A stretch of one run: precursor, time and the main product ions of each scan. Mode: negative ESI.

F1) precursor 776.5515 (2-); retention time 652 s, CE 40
strong (>30%): 776.556
medium (5-30%): 466.321 465.317 357.281 331.265 329.240 328.236 327.233 284.246 140.011
weak (<5%): 959.086 464.314 462.299 448.311 447.311 446.308 437.007 342.822 285.251 283.242 268.272 216.267 197.040 196.037 163.015 141.014 111.804

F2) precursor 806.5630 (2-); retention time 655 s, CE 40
strong (>30%): 806.564 298.283
medium (5-30%): 944.766 773.084 746.567 474.109 329.242 328.238 327.234 299.285 297.279 284.246 283.246 181.954 171.808 164.738 147.526

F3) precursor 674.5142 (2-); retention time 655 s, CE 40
strong (>30%): 674.515 255.233
medium (5-30%): 436.285

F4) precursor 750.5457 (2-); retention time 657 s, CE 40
strong (>30%): 750.546 303.233
medium (5-30%): 1481.855 1373.658 1340.994 464.315 460.853 440.517 331.265 259.244 196.038 140.011 115.919

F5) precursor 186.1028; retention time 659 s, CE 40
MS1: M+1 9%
strong (>30%): 186.103
medium (5-30%): 170.071 115.919 99.924
weak (<5%): 183.094 166.991 160.923 158.892 145.076 142.897 127.888 125.095 116.994 111.893 100.924 99.919 92.994 61.987

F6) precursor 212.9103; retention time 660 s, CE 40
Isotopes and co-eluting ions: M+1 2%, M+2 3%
strong (>30%): 118.923
medium (5-30%): 212.910 192.990 164.996 68.994
weak (<5%): 173.001 144.989 116.994 112.984

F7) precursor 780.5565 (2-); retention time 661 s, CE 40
strong (>30%): 780.557 303.232 297.279
medium (5-30%): 494.326
weak (<5%): 671.018 511.918 283.262 259.242 197.859 196.037 182.412 148.190 140.010 115.599 111.165

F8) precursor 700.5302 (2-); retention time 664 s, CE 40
strong (>30%): 700.531 281.248 255.233
weak (<5%): 1155.758 766.005 635.120 561.345 530.094 462.302 436.285 409.729 157.284 140.011 115.920

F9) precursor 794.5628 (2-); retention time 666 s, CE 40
strong (>30%): 794.563 330.252
medium (5-30%): 331.255 329.249 286.261 285.268 284.266 283.264 140.010
weak (<5%): 691.682 545.300 482.315 481.313 333.282 287.266 281.247 232.214 196.038 115.919

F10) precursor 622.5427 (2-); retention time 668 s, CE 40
strong (>30%): 576.538
medium (5-30%): 1109.469 1032.981 355.716 322.311 251.844 114.419 100.791

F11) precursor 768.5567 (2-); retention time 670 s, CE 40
strong (>30%): 768.557 305.248 283.264
medium (5-30%): 140.011
weak (<5%): 480.310 309.279 279.233 196.037

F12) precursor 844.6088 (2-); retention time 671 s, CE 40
strong (>30%): 784.588 297.280 279.233
medium (5-30%): 776.563 293.249
weak (<5%): 327.234 307.263 283.264

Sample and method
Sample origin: Mus musculus
Acquired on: Thermo Q Exactive Plus Orbitrap
Preparation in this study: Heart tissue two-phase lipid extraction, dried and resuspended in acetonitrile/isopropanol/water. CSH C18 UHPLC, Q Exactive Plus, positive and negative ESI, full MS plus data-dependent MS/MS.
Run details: treatment: sham surgery (control); material: heart; genotype: Fgf21 floxed control (wild type); time: 3 days post-surgery; method: negative ion mode, reversed phase C18
Data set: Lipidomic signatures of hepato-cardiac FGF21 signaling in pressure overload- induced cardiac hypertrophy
